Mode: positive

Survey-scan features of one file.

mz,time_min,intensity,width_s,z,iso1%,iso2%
195.087,21.36,1.1e4,13,-,-,-
1119.647,21.41,1.2e4,66,-,-,-
172.133,21.41,8.2e3,15,-,-,-
541.280,21.45,2.5e4,31,-,-,-
610.273,21.45,2.0e4,82,-,-,-
391.284,21.45,8.5e3,20,-,-,-
540.243,21.48,2.0e4,8,-,-,-
446.291,21.48,1.6e4,13,-,-,-
404.155,21.48,1.4e4,8,-,-,-
810.955,21.48,8.3e3,10,-,-,-
381.035,21.51,2.7e4,33,-,-,-
212.118,21.51,2.7e4,11,-,-,-
188.020,21.51,1.5e4,28,-,-,-
195.087,21.51,1.3e4,19,-,-,-
189.018,21.51,1.2e4,54,-,-,-
469.329,21.51,3.9e3,15,-,-,-
1121.731,21.55,1.1e4,53,-,-,-
540.592,21.55,6.8e3,34,-,-,-
467.155,21.58,3.4e4,11,-,-,-
308.000,21.58,1.2e4,109,-,-,-
224.185,21.62,1.8e4,18,-,-,-
198.185,21.62,1.3e4,15,-,-,-
811.439,21.62,7.1e3,22,-,-,-
249.206,21.66,1.8e4,24,-,-,-
189.018,21.66,1.1e4,55,-,-,-
469.339,21.69,9.8e3,32,-,-,-
266.228,21.69,9.3e3,156,-,-,-
236.185,21.69,6.4e3,31,-,-,-
188.016,21.72,1.8e4,37,-,-,-
1123.595,21.72,7.7e3,28,-,-,-
1102.622,21.76,9.3e3,28,-,-,-
610.305,21.79,8.5e3,168,-,-,-
559.340,21.79,5.9e3,14,-,-,-
223.519,21.79,5.5e3,18,-,-,-
195.087,21.91,1.3e4,25,-,-,-
199.028,21.91,1.0e4,14,-,-,-
405.200,21.91,6.7e3,16,-,-,-
469.124,21.95,1.5e4,13,-,-,-
142.097,21.95,1.2e4,18,-,-,-
224.012,21.95,1.1e4,25,-,-,-
811.878,21.95,9.3e3,64,-,-,-
224.185,21.98,1.7e4,24,-,-,-
223.522,21.98,1.1e4,16,-,-,-
540.927,21.98,9.6e3,35,-,-,-
117.590,21.98,9.4e3,92,-,-,-
294.264,22.02,9.7e3,29,-,-,-
469.347,22.02,9.5e3,45,-,-,-
304.634,22.07,1.7e4,100,-,-,-
143.118,22.07,1.2e4,25,-,-,-
819.414,22.07,6.1e3,11,-,-,-
249.206,22.10,1.6e4,34,-,-,-
1124.601,22.10,7.3e3,13,-,-,-
579.268,22.10,6.3e3,18,-,-,-
641.270,22.14,1.3e4,105,-,-,-
380.037,22.14,1.2e4,55,-,-,-
304.646,22.14,7.5e3,36,-,-,-
405.459,22.17,6.7e3,14,-,-,-
381.035,22.21,2.8e4,59,-,-,-
359.747,22.21,1.3e4,11,-,-,-
199.029,22.21,1.0e4,25,-,-,-
235.173,22.24,6.9e3,41,-,-,-
142.097,22.24,6.1e3,16,-,-,-
223.525,22.24,6.1e3,17,-,-,-
382.029,22.33,1.8e4,43,-,-,-
304.641,22.33,1.6e4,166,-,-,-
1121.730,22.33,1.1e4,44,-,-,-
469.347,22.33,9.6e3,23,-,-,-
224.011,22.33,8.0e3,13,-,-,-
405.201,22.33,7.7e3,70,-,-,-
188.019,22.36,1.8e4,82,-,-,-
195.087,22.36,1.7e4,29,-,-,-
834.406,22.36,9.6e3,29,-,-,-
811.439,22.36,8.7e3,41,-,-,-
1102.621,22.36,8.7e3,44,-,-,-
469.339,22.36,8.6e3,43,-,-,-
224.185,22.40,1.8e4,23,-,-,-
189.018,22.40,8.9e3,87,-,-,-
142.097,22.43,1.4e4,16,-,-,-
380.041,22.43,9.6e3,65,-,-,-
143.118,22.47,1.5e4,26,-,-,-
223.520,22.47,8.5e3,14,-,-,-
405.447,22.52,1.0e4,92,-,-,-
382.029,22.55,2.1e4,22,-,-,-
308.000,22.59,1.2e4,37,-,-,-
324.207,22.59,1.0e4,38,-,-,-
727.362,22.59,8.3e3,22,-,-,-
811.902,22.62,9.7e3,20,-,-,-
353.170,22.66,2.2e4,9,-,-,-
224.012,22.66,1.1e4,28,-,-,-
117.590,22.66,9.8e3,26,-,-,-
810.453,22.66,8.3e3,95,-,-,-
540.593,22.66,7.1e3,32,-,-,-
496.116,22.70,3.4e4,8,-,-,-
812.418,22.70,1.3e4,24,-,-,-
380.036,22.70,1.0e4,15,-,-,-
496.125,22.73,2.7e4,6,-,-,-
189.015,22.73,1.5e4,73,-,-,-
405.209,22.73,9.8e3,14,-,-,-
376.042,22.77,3.3e4,61,-,-,-
726.359,22.77,1.9e4,23,-,-,-
